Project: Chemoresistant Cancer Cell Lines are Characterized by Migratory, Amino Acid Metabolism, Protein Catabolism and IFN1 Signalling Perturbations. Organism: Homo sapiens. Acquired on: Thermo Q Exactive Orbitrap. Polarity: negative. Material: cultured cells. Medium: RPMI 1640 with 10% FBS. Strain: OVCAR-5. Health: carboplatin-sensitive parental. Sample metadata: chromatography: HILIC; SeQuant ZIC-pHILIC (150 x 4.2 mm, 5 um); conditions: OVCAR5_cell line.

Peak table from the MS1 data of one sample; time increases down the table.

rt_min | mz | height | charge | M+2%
4.61 | 764.565 | 4.5e5 | - | -
4.63 | 201.124 | 2.4e6 | - | -
4.63 | 301.814 | 2.2e6 | - | -
4.63 | 236.092 | 2.2e6 | - | -
4.63 | 390.747 | 1.7e6 | - | -
4.63 | 299.816 | 1.7e6 | - | -
4.63 | 113.989 | 1.3e6 | - | -
4.63 | 392.745 | 1.2e6 | - | -
4.63 | 374.779 | 1.0e6 | - | -
4.63 | 461.713 | 1.0e6 | - | -
4.63 | 145.087 | 8.9e5 | - | -
4.63 | 388.749 | 8.1e5 | - | -
4.63 | 481.678 | 7.4e5 | - | -
4.63 | 479.680 | 5.8e5 | - | -
4.63 | 317.884 | 5.7e5 | - | -
4.63 | 157.087 | 5.6e5 | - | -
4.63 | 189.113 | 5.1e5 | - | -
4.63 | 323.106 | 4.8e5 | - | -
4.64 | 127.040 | 2.6e6 | - | -
4.64 | 171.066 | 1.1e6 | - | -
4.64 | 459.716 | 7.6e5 | - | -
4.64 | 203.868 | 7.4e5 | - | -
4.64 | 300.007 | 7.3e5 | - | -
4.64 | 231.589 | 6.9e5 | - | -
4.64 | 463.712 | 6.5e5 | - | -
4.64 | 315.731 | 4.0e5 | - | -
4.64 | 223.810 | 4.0e5 | - | -
4.64 | 143.071 | 3.1e5 | - | -
4.66 | 577.954 | 6.8e5 | - | -
4.66 | 157.050 | 4.7e5 | - | -
4.67 | 254.697 | 1.4e6 | 3 | -
4.67 | 172.991 | 1.2e6 | - | -
4.67 | 211.058 | 3.5e5 | - | -
4.67 | 794.549 | 3.0e5 | - | -
4.69 | 432.987 | 3.8e5 | - | -
4.69 | 199.711 | 3.6e5 | - | -
4.69 | 139.007 | 3.2e5 | - | -
4.69 | 173.045 | 3.1e5 | - | -
4.69 | 118.908 | 3.0e5 | - | -
4.70 | 227.550 | 3.1e5 | - | -
4.72 | 296.780 | 2.9e5 | - | -
4.75 | 226.799 | 2.9e5 | - | -
4.75 | 576.947 | 2.7e5 | - | -
4.76 | 257.512 | 3.2e5 | - | -
4.78 | 479.196 | 7.9e5 | 1 | -
4.78 | 579.952 | 6.1e5 | - | -
4.78 | 832.605 | 3.6e5 | - | -
4.78 | 156.066 | 3.1e5 | - | -
4.78 | 266.478 | 3.0e5 | - | -
4.79 | 182.046 | 3.3e5 | - | -
4.79 | 578.948 | 2.7e5 | - | -
4.81 | 373.224 | 3.5e5 | - | -
4.81 | 207.012 | 2.6e5 | - | -
4.86 | 205.800 | 2.8e5 | - | -
4.87 | 433.140 | 2.3e6 | - | -
4.87 | 144.975 | 4.5e5 | - | -
4.89 | 435.138 | 1.2e6 | 1 | -
4.89 | 613.388 | 4.3e5 | - | -
4.89 | 163.882 | 3.4e5 | - | -
4.89 | 112.999 | 2.7e5 | - | -
4.89 | 168.050 | 2.6e5 | - | -
4.90 | 201.181 | 4.6e5 | - | -
4.92 | 469.117 | 4.2e5 | - | -
4.92 | 587.201 | 3.1e5 | - | -
4.92 | 119.907 | 3.1e5 | - | -
4.92 | 471.115 | 2.8e5 | - | -
4.92 | 351.102 | 2.7e5 | - | -
4.93 | 185.105 | 2.6e6 | 2 | -
4.93 | 388.749 | 2.8e5 | - | -
4.93 | 675.388 | 2.6e5 | - | -
4.93 | 393.200 | 2.5e5 | - | -
4.95 | 434.143 | 5.5e5 | - | -
4.98 | 169.098 | 4.6e5 | - | -
4.99 | 201.112 | 4.1e5 | - | -
4.99 | 182.046 | 2.7e5 | - | -
4.99 | 292.849 | 2.6e5 | - | -
5.01 | 367.729 | 2.8e5 | - | -
5.02 | 128.035 | 3.2e5 | - | -
5.04 | 205.816 | 3.2e5 | - | -
5.05 | 289.965 | 3.0e5 | - | -
5.10 | 100.985 | 7.5e5 | - | -
5.11 | 295.768 | 1.1e6 | - | -
5.13 | 89.024 | 1.7e6 | - | -
5.13 | 189.864 | 1.3e6 | - | -
5.14 | 289.950 | 2.5e5 | - | -
5.16 | 208.833 | 3.0e5 | - | -
5.19 | 297.766 | 7.8e5 | - | -
5.19 | 293.770 | 6.6e5 | - | -
5.19 | 167.057 | 3.1e5 | - | -
5.23 | 300.758 | 9.8e5 | - | -
5.23 | 188.092 | 2.7e5 | - | -
5.25 | 274.801 | 1.5e6 | - | -
5.25 | 849.600 | 2.5e5 | - | -
5.26 | 159.887 | 1.8e6 | - | -
5.26 | 296.728 | 2.8e5 | - | -
5.26 | 299.763 | 2.6e5 | - | -
5.29 | 218.793 | 1.0e6 | - | -
5.31 | 194.834 | 7.8e5 | - | -
5.31 | 205.812 | 3.8e5 | - | -
5.31 | 315.731 | 3.5e5 | - | -
5.31 | 319.698 | 2.9e5 | - | -
5.31 | 205.816 | 2.7e5 | - | -
5.32 | 161.884 | 1.4e6 | - | -
5.32 | 278.797 | 1.1e6 | - | -
5.32 | 303.730 | 8.1e5 | - | -
5.32 | 203.854 | 3.9e5 | - | -
5.32 | 198.829 | 3.8e5 | - | -
5.32 | 394.660 | 3.6e5 | - | -
5.32 | 388.695 | 3.5e5 | - | -
5.32 | 212.862 | 2.9e5 | - | -
5.32 | 117.910 | 2.7e5 | - | -
5.34 | 186.905 | 2.7e5 | - | -
5.36 | 98.934 | 2.2e6 | - | -
5.36 | 122.898 | 9.1e5 | - | -
5.37 | 210.863 | 2.9e5 | - | -
5.39 | 382.701 | 4.2e5 | - | -
5.42 | 307.726 | 2.7e5 | - | -
5.42 | 579.528 | 2.5e5 | - | -
5.43 | 389.691 | 1.3e6 | - | -
5.43 | 196.832 | 8.4e5 | - | -
5.43 | 321.696 | 7.2e5 | - | -
5.43 | 323.694 | 7.0e5 | - | -
5.43 | 305.728 | 6.3e5 | - | -
5.43 | 141.920 | 6.0e5 | - | -
5.43 | 229.791 | 4.7e5 | - | -
5.43 | 294.730 | 4.2e5 | - | -
5.43 | 301.732 | 3.9e5 | - | -
5.43 | 205.795 | 3.7e5 | - | -
5.43 | 112.970 | 3.1e5 | - | -
5.43 | 203.797 | 2.9e5 | - | -
5.43 | 410.628 | 2.9e5 | - | -
5.45 | 312.696 | 6.1e5 | - | -
5.45 | 143.919 | 2.8e5 | - | -
5.45 | 434.553 | 2.7e5 | - | -
5.46 | 316.692 | 3.4e5 | - | -
5.48 | 452.332 | 4.5e5 | - | -
5.48 | 392.663 | 3.0e5 | - | -
5.49 | 115.076 | 4.0e5 | - | -
5.49 | 392.745 | 3.3e5 | - | -
5.49 | 412.627 | 2.6e5 | - | -
5.51 | 112.994 | 3.2e5 | - | -
5.51 | 325.691 | 3.1e5 | - | -
5.51 | 589.199 | 2.6e5 | - | -
5.52 | 176.868 | 7.1e5 | - | -
5.52 | 217.144 | 5.6e5 | - | -
5.52 | 587.201 | 4.6e5 | - | -
5.52 | 459.715 | 3.1e5 | - | -
5.54 | 202.108 | 1.1e6 | 1 | -
5.54 | 461.714 | 6.1e5 | - | -
5.54 | 390.747 | 5.1e5 | - | -
5.54 | 463.712 | 4.1e5 | - | -
5.55 | 295.866 | 1.3e6 | - | -
5.55 | 301.814 | 9.0e5 | - | -
5.55 | 285.847 | 6.4e5 | - | -
5.55 | 303.812 | 3.4e5 | - | -
5.55 | 227.167 | 2.9e5 | - | -
5.57 | 174.986 | 2.2e6 | - | -
5.57 | 372.781 | 2.1e6 | - | -
5.57 | 159.066 | 2.0e6 | - | -
5.57 | 370.782 | 1.6e6 | - | -
5.57 | 297.864 | 1.0e6 | - | -
5.57 | 374.779 | 9.4e5 | - | -
5.57 | 127.040 | 6.9e5 | - | -
5.57 | 386.797 | 6.1e5 | - | -
5.57 | 226.552 | 5.4e5 | - | -
5.57 | 291.962 | 4.1e5 | - | -
5.57 | 384.798 | 3.9e5 | - | -
5.57 | 114.990 | 2.7e5 | - | -
5.57 | 237.124 | 2.6e5 | - | -
5.58 | 289.965 | 7.3e5 | - | -
5.58 | 201.918 | 4.5e5 | - | -
5.58 | 454.111 | 3.7e5 | - | -
5.58 | 299.862 | 3.4e5 | - | -
5.58 | 131.071 | 3.3e5 | - | -
5.58 | 290.850 | 2.5e5 | - | -
5.60 | 112.974 | 2.8e5 | - | -
5.60 | 388.794 | 2.6e5 | - | -
5.61 | 205.812 | 3.8e5 | - | -
5.61 | 158.082 | 3.8e5 | - | -
5.61 | 226.164 | 3.5e5 | - | -
5.61 | 165.055 | 3.1e5 | - | -
5.61 | 577.953 | 2.6e5 | - | -
5.61 | 188.092 | 2.5e5 | - | -
5.63 | 307.112 | 1.4e6 | - | -
5.63 | 289.950 | 3.3e5 | - | -
5.63 | 112.998 | 3.2e5 | - | -
5.63 | 168.050 | 2.8e5 | - | -
5.64 | 190.054 | 2.0e6 | - | -
5.66 | 287.953 | 3.3e5 | - | -
5.69 | 351.102 | 5.7e5 | - | -
5.70 | 178.051 | 1.1e6 | 1 | -
5.70 | 308.115 | 3.3e5 | - | -
5.76 | 172.061 | 8.6e5 | - | -
5.76 | 228.126 | 7.0e5 | - | -
5.78 | 259.782 | 6.8e5 | - | -
5.86 | 89.941 | 3.8e5 | - | -
5.89 | 819.557 | 2.6e5 | - | -
5.96 | 248.079 | 2.7e5 | - | -
6.04 | 314.694 | 5.9e5 | - | -
6.04 | 89.941 | 4.8e5 | - | -
6.05 | 310.698 | 3.3e5 | - | -
6.07 | 261.780 | 4.2e5 | - | -
6.10 | 207.865 | 2.6e5 | - | -
6.11 | 91.939 | 3.1e5 | - | -
6.13 | 478.624 | 1.1e6 | - | -
6.13 | 186.905 | 2.6e5 | - | -
6.14 | 365.731 | 6.9e5 | - | -
6.14 | 159.066 | 6.5e5 | - | -
6.14 | 473.631 | 4.0e5 | - | -
6.14 | 127.040 | 2.9e5 | - | -
6.18 | 412.626 | 2.7e5 | - | -
6.19 | 526.458 | 9.0e5 | - | -
6.19 | 567.557 | 7.9e5 | - | -
6.19 | 428.560 | 4.5e5 | - | -
6.22 | 381.744 | 4.6e5 | - | -
6.25 | 475.630 | 4.4e5 | - | -
6.25 | 201.118 | 2.9e5 | - | -
6.25 | 201.186 | 2.8e5 | - | -
6.25 | 301.045 | 2.8e5 | - | -
6.28 | 454.664 | 3.7e5 | - | -
6.30 | 468.679 | 3.9e5 | - | -
6.30 | 91.939 | 3.4e5 | - | -
6.31 | 292.813 | 9.4e5 | - | -
6.31 | 379.747 | 8.4e5 | - | -
6.31 | 217.896 | 6.4e5 | - | -
6.31 | 260.804 | 3.0e5 | - | -
6.31 | 263.071 | 2.5e5 | - | -
6.33 | 185.887 | 9.6e5 | - | -
6.33 | 178.866 | 6.4e5 | - | -
6.34 | 470.632 | 2.3e6 | - | -
6.34 | 530.453 | 1.7e6 | - | -
6.34 | 302.832 | 9.5e5 | - | -
6.34 | 534.449 | 7.1e5 | - | -
6.34 | 89.941 | 5.4e5 | - | -
6.34 | 257.785 | 4.9e5 | - | -
6.34 | 524.461 | 3.1e5 | - | -
6.36 | 528.456 | 1.6e6 | - | -
6.36 | 367.729 | 5.2e5 | - | -
6.36 | 363.733 | 4.1e5 | - | -
6.37 | 121.950 | 7.2e5 | - | -
6.39 | 288.816 | 1.7e6 | - | -
6.39 | 169.873 | 1.3e6 | - | -
6.39 | 212.880 | 6.2e5 | - | -
6.39 | 299.048 | 3.5e5 | - | -
6.39 | 108.996 | 2.9e5 | - | -
6.40 | 304.830 | 1.4e6 | - | -
6.40 | 153.878 | 6.5e5 | - | -
6.40 | 223.843 | 6.2e5 | - | -
6.42 | 201.188 | 3.3e5 | - | -
6.43 | 201.882 | 2.1e6 | - | -
6.43 | 119.951 | 1.4e6 | - | -
6.43 | 201.130 | 5.9e5 | - | -
6.43 | 155.876 | 5.1e5 | - | -
6.45 | 213.899 | 2.8e6 | - | -
6.45 | 215.897 | 2.7e6 | - | -
6.45 | 89.941 | 6.7e5 | - | -
6.46 | 199.884 | 2.3e6 | - | -
6.46 | 171.871 | 1.2e6 | - | -
6.46 | 306.828 | 5.9e5 | - | -
6.46 | 203.880 | 5.4e5 | - | -
6.48 | 290.814 | 2.3e6 | - | -
6.48 | 377.749 | 4.9e5 | - | -
6.49 | 210.882 | 1.6e6 | - | -
6.49 | 183.889 | 1.1e6 | - | -
6.49 | 278.770 | 5.7e5 | - | -
6.49 | 393.762 | 3.3e5 | - | -
6.51 | 208.884 | 1.8e6 | - | -
6.51 | 470.678 | 2.5e5 | - | -
6.51 | 187.885 | 2.5e5 | - | -
6.52 | 280.767 | 3.4e5 | - | -
6.52 | 573.580 | 2.5e5 | - | -
6.54 | 561.562 | 1.8e6 | - | -
6.54 | 565.558 | 1.8e6 | - | -
6.54 | 430.558 | 6.0e5 | - | -
6.54 | 569.554 | 2.9e5 | - | -
6.54 | 456.662 | 2.7e5 | - | -
6.55 | 559.564 | 7.0e5 | - | -
6.55 | 173.869 | 3.3e5 | - | -
6.55 | 338.651 | 2.5e5 | - | -
6.57 | 563.560 | 2.4e6 | - | -
6.57 | 334.657 | 2.0e6 | - | -
6.57 | 238.756 | 1.6e6 | - | -
6.57 | 293.176 | 1.3e6 | 1 | -
6.57 | 299.815 | 1.1e6 | - | -
6.57 | 652.492 | 9.1e5 | 1 | 89
6.57 | 336.654 | 8.5e5 | - | -
6.57 | 178.873 | 6.3e5 | - | -
6.57 | 432.555 | 5.2e5 | - | -
6.57 | 536.447 | 3.0e5 | - | -
6.57 | 207.865 | 2.8e5 | - | -
6.58 | 189.837 | 2.9e6 | - | -
6.58 | 332.659 | 2.7e6 | - | -
6.58 | 532.451 | 1.2e6 | - | -
6.58 | 191.835 | 1.2e6 | - | -
6.58 | 328.664 | 9.9e5 | - | -
6.58 | 201.169 | 6.9e5 | - | -
6.58 | 741.425 | 6.3e5 | - | -
6.58 | 434.553 | 3.2e5 | - | -
6.61 | 201.113 | 6.3e5 | - | -
6.61 | 290.082 | 3.4e5 | - | -
6.61 | 492.637 | 3.3e5 | - | -
6.64 | 395.715 | 1.8e6 | - | -
6.64 | 488.643 | 1.8e6 | - | -
6.64 | 98.907 | 3.4e5 | - | -
6.64 | 409.655 | 3.1e5 | - | -
6.66 | 650.495 | 6.7e5 | - | -
6.66 | 575.578 | 6.1e5 | - | -
6.66 | 171.139 | 3.7e5 | - | -
6.66 | 498.587 | 3.2e5 | - | -
6.68 | 187.839 | 2.5e6 | - | -
6.71 | 486.645 | 1.6e6 | - | -
6.72 | 226.877 | 3.7e5 | - | -
6.72 | 549.227 | 3.2e5 | - | -
6.75 | 312.776 | 1.4e6 | - | -
6.75 | 463.664 | 4.7e5 | - | -
6.77 | 130.915 | 3.5e5 | - | -
6.77 | 224.879 | 3.5e5 | - | -
6.78 | 403.705 | 4.3e5 | - | -
6.78 | 666.509 | 3.5e5 | - | -
6.78 | 473.310 | 3.3e5 | - | -
6.78 | 874.613 | 2.7e5 | - | -
6.78 | 400.713 | 2.5e5 | - | -
6.80 | 283.801 | 1.3e6 | - | -
6.80 | 143.107 | 6.0e5 | - | -
6.80 | 648.496 | 2.6e5 | - | -
6.81 | 227.201 | 2.6e6 | - | -
6.81 | 199.170 | 1.1e6 | - | -
6.81 | 599.316 | 6.5e5 | - | -
6.81 | 385.234 | 6.3e5 | - | -
6.81 | 292.800 | 5.8e5 | - | -
6.81 | 313.811 | 4.9e5 | - | -
6.81 | 668.508 | 3.4e5 | - | -
6.81 | 239.140 | 3.0e5 | - | -
6.81 | 495.673 | 3.0e5 | - | -
6.81 | 577.532 | 2.8e5 | - | -
6.81 | 218.853 | 2.6e5 | - | -
6.83 | 401.706 | 1.3e6 | - | -
6.83 | 205.866 | 9.9e5 | - | -
6.83 | 381.203 | 4.7e5 | - | -
6.83 | 402.744 | 3.5e5 | - | -
6.84 | 285.799 | 1.9e6 | - | -
6.84 | 392.724 | 5.4e5 | - | -
6.84 | 516.331 | 5.2e5 | - | -
6.84 | 549.271 | 4.8e5 | - | -
6.84 | 319.760 | 3.8e5 | - | -
6.84 | 581.571 | 3.4e5 | - | -
6.84 | 493.596 | 3.1e5 | - | -
6.84 | 793.542 | 2.6e5 | - | -
6.84 | 461.666 | 2.5e5 | - | -
6.86 | 581.526 | 1.4e6 | - | -
6.86 | 490.641 | 1.1e6 | - | -
6.86 | 488.599 | 9.9e5 | - | -
6.86 | 585.522 | 6.8e5 | - | -
6.86 | 670.458 | 6.8e5 | - | -
6.86 | 299.796 | 5.6e5 | - | -
6.86 | 296.797 | 4.3e5 | - | -
6.86 | 406.740 | 4.2e5 | - | -
6.86 | 228.829 | 3.7e5 | - | -
6.86 | 276.772 | 3.7e5 | - | -
6.86 | 383.735 | 3.4e5 | - | -
6.86 | 309.173 | 2.7e5 | - | -
6.87 | 294.798 | 9.0e5 | - | -
6.87 | 390.726 | 6.5e5 | - | -
6.87 | 180.872 | 6.0e5 | - | -
6.87 | 372.733 | 5.9e5 | - | -
6.87 | 219.863 | 5.6e5 | - | -
6.87 | 157.123 | 4.9e5 | - | -
6.87 | 130.931 | 4.8e5 | - | -
6.87 | 465.662 | 4.2e5 | - | -
6.87 | 388.748 | 4.1e5 | - | -
6.87 | 303.792 | 3.8e5 | - | -
6.87 | 317.808 | 3.7e5 | - | -
6.87 | 321.757 | 3.3e5 | - | -
6.87 | 152.071 | 3.3e5 | - | -
6.87 | 551.270 | 3.0e5 | - | -
6.87 | 221.154 | 2.9e5 | - | -
6.89 | 297.816 | 8.3e5 | - | -
6.89 | 577.575 | 8.1e5 | - | -
6.89 | 301.794 | 7.2e5 | - | -
6.89 | 154.087 | 6.9e5 | - | -
6.89 | 376.730 | 6.6e5 | - | -
6.89 | 228.204 | 4.1e5 | - | -
6.89 | 674.454 | 3.5e5 | - | -
6.89 | 225.077 | 2.5e5 | - | -
6.90 | 494.592 | 2.6e6 | 1 | -
6.90 | 374.732 | 9.9e5 | - | -
6.90 | 238.108 | 7.8e5 | - | -
6.90 | 287.797 | 7.6e5 | - | -
6.90 | 487.305 | 7.2e5 | 1 | 46
6.90 | 404.742 | 4.9e5 | - | -
6.90 | 522.283 | 4.2e5 | - | -
6.90 | 310.794 | 3.1e5 | - | -
6.90 | 493.675 | 3.0e5 | - | -
6.90 | 479.659 | 2.9e5 | - | -
6.90 | 481.659 | 2.8e5 | - | -
6.92 | 115.076 | 1.8e6 | - | -
6.92 | 598.307 | 9.3e5 | - | -
6.92 | 527.344 | 9.1e5 | - | -
6.92 | 484.648 | 7.2e5 | - | -
6.92 | 315.809 | 6.6e5 | - | -
